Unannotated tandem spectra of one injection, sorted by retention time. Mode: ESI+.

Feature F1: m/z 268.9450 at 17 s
136.061 999
138.055 194
130.050 119
157.035 117
145.032 107
137.065 106
127.022 104
110.070 101
197.033 99
169.034 98
147.037 93
96.044 85
131.020 71
129.053 66
155.022 66
123.029 65
250.102 62
111.027 61
158.037 60
238.108 58
215.039 56
131.055 56

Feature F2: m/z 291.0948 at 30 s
291.094 999
175.093 89
144.062 83
272.091 67
214.075 66
274.109 66
164.070 65
108.077 60
227.098 57
246.115 57
274.143 57
202.084 55
289.115 55
121.025 54
123.041 54

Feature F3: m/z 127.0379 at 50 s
127.038 999
109.028 111
97.026 37

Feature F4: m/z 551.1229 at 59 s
163.038 999
393.048 113
145.026 110
411.062 101
135.043 92
164.041 86
429.068 86
237.006 43
255.019 39
375.036 38
117.032 38
377.087 32
430.072 31
551.128 30
412.063 30
333.029 29
218.998 28
315.019 25
394.058 24
361.042 22
367.033 22
479.081 22

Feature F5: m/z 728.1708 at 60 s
377.085 999
163.038 631
378.087 145
215.053 128
185.020 66
164.044 63
359.074 45
197.041 43
355.098 27
429.072 23
393.049 17
360.070 14
411.058 13
585.116 12
372.112 12
145.026 12
216.054 12
135.043 11
555.077 11

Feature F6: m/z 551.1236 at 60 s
163.038 999
411.059 160
145.027 128
429.071 123
135.041 102
393.047 102
164.040 100
218.995 50
375.037 42
273.025 36
394.051 32
430.080 31
255.018 30
347.044 29
117.034 29
237.008 26
213.008 24
315.014 22
365.057 21
377.081 21
197.090 18
200.984 17

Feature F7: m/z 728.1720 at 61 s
377.083 999
163.038 578
215.053 138
378.086 126
185.020 85
359.069 46
164.040 35
355.103 24
411.061 20
356.101 16
393.046 15
197.039 15
429.072 15
372.125 13
379.094 12
135.042 11
555.080 11

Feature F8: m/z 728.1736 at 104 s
377.084 999
163.039 561
378.082 122
164.040 85
359.074 79
215.051 58
585.111 54
411.062 37
145.028 32
197.042 31
567.098 29
405.076 25
374.077 24
355.101 23
429.071 23

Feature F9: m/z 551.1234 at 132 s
195.086 999
163.038 267
196.089 100
138.065 32
164.041 29

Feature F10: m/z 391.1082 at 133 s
195.086 999
163.037 133
138.066 128
196.089 126
237.005 34
124.990 33
135.042 33
231.015 28
255.016 28
143.000 25
145.025 25
218.995 23
269.055 17
139.070 16
251.042 16
117.033 15
164.044 15
152.984 14
170.995 14
273.028 13
365.072 12
197.089 10

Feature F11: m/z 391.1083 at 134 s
195.086 999
138.065 152
163.037 123
196.089 95
124.989 33
145.027 21
255.018 21
231.016 21
273.027 21
135.044 20
213.008 19
197.092 16
237.006 16
269.054 16
152.983 15
251.041 13
218.996 13
164.041 12

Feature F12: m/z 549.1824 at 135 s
195.086 999
163.038 265
196.089 105
138.065 33
164.041 24

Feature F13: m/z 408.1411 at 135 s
217.068 999
232.071 913
241.075 404
320.107 281
195.086 280
223.067 264
214.061 200
166.045 192
204.062 172
144.035 112
251.045 100
194.079 98
269.053 94
195.056 92
175.047 91
201.074 85
196.047 71
235.079 67
210.076 60
218.072 58
135.031 57
157.040 57

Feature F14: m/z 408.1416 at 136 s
217.068 999
232.071 984
223.066 471
241.076 455
320.105 319
214.061 269
195.086 268
166.043 218
204.061 170
194.078 126
235.079 105
144.036 90
233.073 77
269.054 75
175.051 71
138.065 67
135.031 63
195.055 63
126.025 62
157.038 59
287.064 51
210.074 48

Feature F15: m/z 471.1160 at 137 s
163.038 999
297.047 218
279.039 175
411.059 163
195.086 160
164.041 149
315.059 139
145.026 123
429.071 111
84.960 108
393.046 103
135.044 95
273.026 91
231.017 75
185.011 69
218.996 60
213.005 59
255.020 58
237.007 57
249.021 41
323.042 41
412.059 39

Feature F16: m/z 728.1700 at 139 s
377.084 999
163.037 245
378.087 132
374.076 41
215.051 29
164.041 26
359.073 21
585.113 21
355.102 20
411.059 18
185.020 14
379.089 12
567.100 12
195.084 12
429.069 12

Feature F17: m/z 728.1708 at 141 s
377.083 999
163.037 215
378.087 131
374.076 41
164.041 26
359.072 23
215.050 23
585.112 22
411.056 20
429.072 15
355.100 15
551.123 12
195.086 12
379.091 12
393.050 12
567.099 12
185.019 10

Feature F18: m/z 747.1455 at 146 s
391.101 999
377.083 641
163.038 451
411.060 307
429.073 297
392.104 270
747.141 235
393.048 213
215.051 133
729.129 131
567.106 103
199.035 98
430.074 96
197.039 94
177.054 93
394.049 86
555.084 80
237.007 79
375.031 72
378.083 67
573.095 67
359.068 65

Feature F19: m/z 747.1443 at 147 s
391.099 999
377.084 509
163.038 461
747.152 309
411.061 247
392.104 219
393.052 193
429.072 191
177.052 106
197.042 87
573.091 86
373.091 85
199.034 83
378.092 79
375.041 74
555.083 70
215.046 70
255.018 51

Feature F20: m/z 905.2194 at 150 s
163.038 999
747.147 223
551.137 204
374.074 132
748.148 108
585.115 102
164.042 101
552.142 74
411.057 68
551.629 45
603.123 40
393.051 40
765.168 40
195.089 37
586.109 34

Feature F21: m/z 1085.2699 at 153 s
377.084 999
378.086 193
163.037 145
747.146 61
731.174 28
379.088 28
551.121 20
359.074 15
374.078 15
164.043 13
732.187 12
197.046 12
355.095 12
585.119 11
748.146 11
551.630 11
177.050 11

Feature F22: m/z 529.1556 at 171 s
163.038 999
195.087 248
164.039 110
145.027 65
135.041 57
527.199 46
181.044 36

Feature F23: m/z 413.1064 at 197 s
163.037 999
164.041 173
135.043 116
145.024 112
147.045 73
148.045 48
411.148 46
411.118 43
411.197 38
120.075 37

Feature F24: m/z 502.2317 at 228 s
163.039 999
239.179 652
285.182 637
500.197 634
203.051 519
147.042 480
137.023 465
267.174 344
137.059 332
502.239 311
229.120 308
311.093 308
136.075 290
102.054 278
300.114 278
500.148 278
269.082 263
85.025 250
455.194 250
189.048 247
151.037 232
314.108 232

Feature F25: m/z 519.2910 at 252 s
163.038 999
120.079 673
276.132 159
164.040 125
165.100 113
261.121 103
145.025 93
278.149 92
135.046 89
517.202 83
517.169 74
180.102 60
197.125 56
121.085 48
84.043 47
516.213 47
338.115 46
274.137 43
324.085 43
136.078 42
274.108 42
130.049 42

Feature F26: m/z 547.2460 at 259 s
547.251 999
163.037 278
545.234 95
545.198 83
245.061 78
529.156 69
312.091 67
544.235 63
544.198 60
273.122 58
272.087 57
176.070 55
285.178 54
545.328 54
175.040 53
342.120 52
353.107 50
133.063 49

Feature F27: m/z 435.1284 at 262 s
175.037 999
243.063 863
147.043 388
193.049 355
81.034 216
244.064 162
215.067 132
370.175 125
229.098 119
201.055 112
119.048 94
176.041 92
163.036 58
148.045 57
306.126 47
197.062 44
198.063 42
233.076 41
245.088 41
190.086 40
225.055 40
433.189 40

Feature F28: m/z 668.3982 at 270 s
425.201 999
397.207 688
538.285 461
312.121 448
163.038 324
86.096 304
426.206 190
398.207 148
622.029 141
666.285 123
539.294 98
427.208 81
313.122 80
227.174 77
110.071 71
284.121 69
199.178 68
137.057 62
241.079 62
666.213 60
329.175 59
510.292 55

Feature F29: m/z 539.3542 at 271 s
86.097 999
409.243 730
296.159 665
381.247 575
268.163 357
199.179 263
163.037 172
410.248 158
297.162 112
87.098 110
183.075 97
227.176 94
382.257 93
537.237 75
175.038 62
131.116 51
255.061 49
522.336 48
155.073 45
269.166 41
309.122 36
444.210 36

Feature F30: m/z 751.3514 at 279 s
751.351 999
247.119 24
127.038 18
449.161 16
384.166 13
145.050 11
749.363 10
85.065 8
393.160 8
749.299 8
163.040 7
465.125 7
248.117 7
384.664 6
211.095 6
347.097 6
589.303 5
748.441 5

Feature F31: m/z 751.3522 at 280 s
751.352 999
163.037 25
749.348 19
177.054 16
247.113 16
449.160 16
191.069 14
748.327 14
384.161 13
269.080 12
229.114 12
86.097 11
286.125 11
748.240 10
749.249 10
261.033 10
395.149 10

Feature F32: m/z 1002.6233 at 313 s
1002.624 999
760.460 65
671.414 53
590.353 40
873.549 31
489.307 30
390.234 29
761.466 28
591.361 23
572.338 23
874.548 19
180.096 18
672.416 16
689.431 16
490.312 14
227.101 13
247.119 12
310.211 12
409.281 11

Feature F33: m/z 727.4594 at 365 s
412.243 999
483.280 776
394.233 582
313.176 460
413.246 230
295.164 185
484.285 182
395.238 125
185.129 102
314.177 96
384.246 89
245.185 81
596.362 78
366.242 62
72.081 52
385.253 46
597.366 39
485.288 38
272.162 33
316.223 33
184.135 32
296.167 31

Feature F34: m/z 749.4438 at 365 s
749.443 999
636.357 119
637.359 51
523.274 26
590.350 26
705.421 19
591.352 12
618.348 12
706.419 9
638.366 9
731.414 9

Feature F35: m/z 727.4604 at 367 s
412.243 999
483.281 716
394.233 671
313.175 368
295.166 278
413.244 256
484.282 216
395.236 209
157.132 128
185.128 114
384.247 109
314.179 102
72.082 90
86.097 87
366.241 84
596.365 73
245.190 60
485.291 57
284.200 47
296.165 47

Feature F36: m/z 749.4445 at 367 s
749.442 999
636.358 144
637.353 48
590.364 33

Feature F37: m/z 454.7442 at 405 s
381.209 999
120.080 595
352.698 513
381.709 342
454.744 240
353.201 221
329.692 159
382.210 132
330.199 115
358.707 107
290.174 91
332.192 86
353.703 82
358.210 73
382.723 65
431.736 63
86.098 56
121.084 55
338.692 53
303.683 51
349.181 50
300.159 42

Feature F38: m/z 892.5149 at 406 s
892.519 999
745.449 97
746.453 43
747.440 30
320.168 22

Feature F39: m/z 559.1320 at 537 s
559.130 999
357.072 51
301.043 44

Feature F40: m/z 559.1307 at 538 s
559.131 999
357.064 53

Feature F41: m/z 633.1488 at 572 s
633.150 999
357.069 71
299.062 37
225.061 37
356.067 34
223.065 32
283.048 22

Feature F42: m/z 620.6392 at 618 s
540.006 999
477.988 379
558.016 306
455.987 184
393.970 171
415.973 168
475.990 154
413.975 129
541.008 116
331.952 98
351.958 75
457.982 54
289.938 46
290.928 46
395.965 44
329.957 42
353.953 35
559.020 33
333.947 32
478.989 32
284.811 31
373.964 31

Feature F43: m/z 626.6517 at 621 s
623.034 999
624.031 769
541.006 139
622.029 86
625.034 78
478.991 77
190.899 76
542.007 67
476.997 55
559.022 54
560.029 52
455.992 51
393.978 47
477.994 46
540.005 43
475.987 43

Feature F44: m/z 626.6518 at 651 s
623.032 999
624.035 626
190.901 179
625.034 85
542.001 78
559.019 69
541.013 61
477.998 60
478.989 52

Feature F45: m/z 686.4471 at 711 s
686.447 999
158.963 111
216.923 92
671.447 84
226.950 78
671.109 75
670.778 74

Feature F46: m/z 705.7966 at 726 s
705.797 999
226.951 142
690.456 91
158.962 75
690.128 55

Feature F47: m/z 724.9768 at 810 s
701.963 999
703.955 385
711.957 362
702.963 189
681.958 146
713.953 112
582.014 107
602.016 99
712.964 67
683.955 65
622.032 51
724.982 37

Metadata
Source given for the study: food metagenome
Mass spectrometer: maXis
Study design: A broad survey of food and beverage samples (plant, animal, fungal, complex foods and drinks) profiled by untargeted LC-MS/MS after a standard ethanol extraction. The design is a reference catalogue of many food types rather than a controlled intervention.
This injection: setting: solid material, frozen; method: C18 reverse phase UHPLC, ESI positive, Bruker maXis impact HD; material: beverage; extract: ethanol-water (19:1); food category: beverage_nonalcoholic
Study: GFOP - Food - Beverage - Data set 1
